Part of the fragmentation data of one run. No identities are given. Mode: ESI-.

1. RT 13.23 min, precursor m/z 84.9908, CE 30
    67.9981|9999
    68.0020|4213
    80.5395|2123

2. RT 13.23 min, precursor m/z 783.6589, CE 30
    81.9626|293
    84.0090|591
    87.0686|170
    87.0746|503
    391.2874|172
    737.6299|5624
    738.6331|1434
    783.6580|9999

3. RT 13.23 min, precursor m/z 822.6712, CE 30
    84.0090|9999
    737.6299|489

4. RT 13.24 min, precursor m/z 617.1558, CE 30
    200.0898|1257
    301.9433|1308
    422.3217|1579
    471.1176|1466
    491.1270|2084
    503.2493|2124
    617.1578|9999

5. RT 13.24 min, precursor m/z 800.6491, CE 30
    61.9884|9999

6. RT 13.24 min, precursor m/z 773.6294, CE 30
    102.9444|471
    283.2645|532
    725.6399|584
    773.6306|9999

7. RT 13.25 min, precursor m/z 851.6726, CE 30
    68.9956|329
    112.9855|9999
    772.6872|328

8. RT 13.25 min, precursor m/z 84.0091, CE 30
    64.4254|2658
    68.7483|3388
    68.7519|9999
    74.6632|3047

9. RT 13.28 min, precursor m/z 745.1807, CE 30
    399.0790|895
    399.9849|867
    559.1339|1027
    579.1349|1539
    745.1791|9999

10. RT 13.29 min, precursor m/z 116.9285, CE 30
    67.9634|9999
    97.4424|2834

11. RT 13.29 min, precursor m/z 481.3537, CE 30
    67.9625|5707
    84.9937|916
    96.9597|1152
    180.2174|976
    253.2164|1693
    271.0955|926
    296.7755|917
    336.1191|1037
    481.3574|9999

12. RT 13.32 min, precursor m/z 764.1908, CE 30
    84.0090|9999
    317.7766|325
    453.0769|317
    559.1161|1387
    579.1208|689

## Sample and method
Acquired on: Thermo Scientific Q Exactive Plus
